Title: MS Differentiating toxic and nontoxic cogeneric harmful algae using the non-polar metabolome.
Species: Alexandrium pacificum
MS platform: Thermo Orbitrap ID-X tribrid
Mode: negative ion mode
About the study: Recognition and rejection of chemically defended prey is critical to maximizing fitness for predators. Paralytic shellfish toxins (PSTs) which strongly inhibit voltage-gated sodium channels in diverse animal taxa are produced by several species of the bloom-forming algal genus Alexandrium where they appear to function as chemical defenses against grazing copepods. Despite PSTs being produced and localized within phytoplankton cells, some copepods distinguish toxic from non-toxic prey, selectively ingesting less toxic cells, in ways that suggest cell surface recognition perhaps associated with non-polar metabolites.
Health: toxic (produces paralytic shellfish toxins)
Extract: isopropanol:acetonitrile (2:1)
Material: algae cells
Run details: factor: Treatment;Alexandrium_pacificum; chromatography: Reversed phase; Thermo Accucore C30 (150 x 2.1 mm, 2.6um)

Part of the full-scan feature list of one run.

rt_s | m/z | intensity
190 | 625.468 | 1.1e5
191 | 479.448 | 5.4e5
191 | 172.830 | 5.2e5
191 | 579.499 | 4.9e5
191 | 493.427 | 3.0e5
191 | 423.385 | 2.2e5
191 | 733.574 | 2.0e5
191 | 911.585 | 1.5e5
191 | 607.567 | 1.4e5
191 | 605.515 | 1.2e5
191 | 550.494 | 1.1e5
191 | 711.505 | 6.5e5
191 | 1535.981 | 4.0e5
191 | 650.500 | 3.6e5
191 | 887.532 | 3.5e5
191 | 511.438 | 2.2e5
191 | 577.483 | 2.1e5
191 | 485.433 | 1.7e5
191 | 620.489 | 1.2e5
191 | 640.471 | 1.1e5
192 | 600.430 | 3.9e5
192 | 981.580 | 3.8e5
192 | 479.411 | 3.6e5
192 | 656.466 | 3.0e5
192 | 807.483 | 2.7e5
192 | 1143.633 | 2.0e5
192 | 931.489 | 1.8e5
192 | 789.483 | 1.3e5
192 | 877.216 | 6.4e5
192 | 885.499 | 5.1e5
192 | 734.483 | 2.0e5
192 | 1635.064 | 1.9e5
192 | 1111.589 | 1.9e5
192 | 638.446 | 1.8e5
192 | 858.574 | 1.3e5
192 | 848.566 | 1.3e5
193 | 1915.198 | 3.0e5
193 | 1689.108 | 2.2e5
193 | 931.689 | 1.9e5
193 | 772.558 | 1.3e5
193 | 721.469 | 1.3e5
193 | 768.482 | 1.1e5
194 | 984.583 | 7.0e5
194 | 837.516 | 4.0e5
194 | 906.567 | 3.7e5
194 | 459.327 | 2.9e5
194 | 731.558 | 2.8e5
194 | 856.562 | 1.3e5
195 | 828.548 | 4.0e5
195 | 931.564 | 2.4e5
195 | 505.333 | 1.9e5
195 | 849.549 | 1.2e5
195 | 788.486 | 2.1e5
195 | 751.467 | 1.6e5
195 | 740.483 | 1.2e5
196 | 1688.161 | 5.3e5
196 | 818.496 | 4.4e5
196 | 839.498 | 5.6e5
196 | 753.471 | 4.4e5
197 | 691.455 | 5.5e5
197 | 739.479 | 2.5e5
197 | 1588.129 | 7.0e5
197 | 569.421 | 4.0e5
197 | 935.514 | 3.5e5
197 | 1639.093 | 3.2e5
197 | 806.535 | 2.8e5
197 | 1034.525 | 1.7e5
198 | 884.551 | 6.6e5
198 | 649.468 | 2.1e5
198 | 663.448 | 1.8e5
198 | 575.504 | 1.6e5
198 | 755.468 | 1.5e5
198 | 679.479 | 1.3e5
198 | 663.593 | 1.3e5
198 | 581.397 | 1.2e5
198 | 716.532 | 6.1e5
198 | 579.499 | 5.7e5
198 | 779.487 | 5.5e5
198 | 715.479 | 4.1e5
198 | 1422.992 | 3.4e5
198 | 705.471 | 3.3e5
198 | 1365.976 | 1.9e5
198 | 1257.856 | 1.1e5
199 | 789.483 | 7.1e5
199 | 607.530 | 4.9e5
199 | 831.538 | 3.8e5
199 | 688.462 | 2.5e5
199 | 679.588 | 2.4e5
199 | 523.438 | 2.3e5
199 | 857.498 | 1.8e5
199 | 706.511 | 1.7e5
199 | 565.483 | 1.7e5
199 | 723.484 | 1.7e5
199 | 1001.513 | 1.4e5
199 | 493.463 | 1.2e5
199 | 543.407 | 1.1e5
200 | 694.437 | 5.3e5
200 | 581.515 | 5.1e5
200 | 493.427 | 4.9e5
200 | 453.395 | 4.5e5
200 | 563.504 | 2.9e5
200 | 760.558 | 2.6e5
200 | 985.519 | 2.6e5
200 | 853.580 | 2.4e5
200 | 745.466 | 2.4e5
200 | 634.505 | 2.4e5
200 | 765.404 | 2.1e5
200 | 495.443 | 2.0e5
200 | 665.572 | 1.9e5
200 | 423.385 | 1.9e5
200 | 729.471 | 1.8e5
200 | 635.525 | 1.7e5
200 | 741.471 | 1.7e5
200 | 751.609 | 1.3e5
200 | 639.557 | 1.3e5
200 | 681.567 | 1.2e5
200 | 748.498 | 6.3e5
200 | 670.482 | 4.0e5
200 | 684.484 | 2.1e5
200 | 688.492 | 2.0e5
200 | 765.625 | 1.7e5
200 | 551.506 | 1.6e5
200 | 605.551 | 1.5e5
200 | 763.421 | 1.4e5
200 | 663.557 | 1.4e5
200 | 749.630 | 1.4e5
200 | 737.594 | 1.3e5
200 | 226.995 | 1.2e5
200 | 355.321 | 1.1e5
201 | 821.553 | 6.1e5
201 | 794.488 | 3.2e5
201 | 890.600 | 2.1e5
201 | 714.471 | 1.6e5
201 | 911.514 | 1.4e5
201 | 815.499 | 5.0e5
201 | 692.482 | 3.9e5
201 | 781.456 | 2.3e5
201 | 682.526 | 1.8e5
201 | 785.459 | 1.5e5
201 | 653.572 | 1.2e5
201 | 1007.596 | 1.2e5
201 | 505.011 | 1.2e5
202 | 955.564 | 3.9e5
202 | 874.605 | 2.1e5
202 | 657.450 | 1.5e5
202 | 993.664 | 1.4e5
202 | 643.479 | 5.0e5
202 | 755.487 | 1.7e5
202 | 656.418 | 1.6e5
202 | 664.479 | 1.3e5
202 | 241.011 | 1.3e5
203 | 918.610 | 7.4e5
203 | 984.839 | 5.6e5
203 | 625.422 | 1.3e5
203 | 818.514 | 1.2e5
203 | 652.479 | 6.0e5
203 | 693.495 | 3.9e5
203 | 623.435 | 1.5e5
203 | 855.488 | 1.4e5
203 | 931.551 | 1.4e5
203 | 688.473 | 1.2e5
203 | 621.452 | 1.1e5
204 | 827.786 | 4.5e5
204 | 509.395 | 2.9e5
204 | 458.397 | 2.7e5
204 | 842.579 | 2.7e5
204 | 791.543 | 2.1e5
204 | 355.019 | 1.8e5
204 | 156.981 | 1.6e5
204 | 981.580 | 1.5e5
204 | 505.464 | 1.3e5
204 | 577.483 | 1.2e5
205 | 651.484 | 7.4e5
205 | 773.500 | 5.7e5
205 | 861.585 | 4.7e5
205 | 159.975 | 3.4e5
205 | 949.535 | 3.3e5
205 | 683.420 | 3.1e5
205 | 878.600 | 2.4e5
205 | 675.484 | 2.4e5
205 | 609.473 | 1.7e5
205 | 687.480 | 1.3e5
205 | 689.463 | 5.8e5
205 | 1010.854 | 5.5e5
205 | 467.411 | 3.2e5
205 | 437.400 | 1.6e5
205 | 725.500 | 1.5e5
205 | 469.030 | 1.3e5
205 | 521.422 | 1.2e5
205 | 308.998 | 1.2e5
206 | 1283.701 | 3.2e5
206 | 507.443 | 2.5e5
206 | 525.454 | 1.8e5
206 | 664.516 | 5.7e5
206 | 602.446 | 5.6e5
206 | 818.579 | 4.1e5
206 | 627.484 | 3.9e5
206 | 680.430 | 3.3e5
206 | 933.502 | 3.1e5
206 | 172.830 | 1.7e5
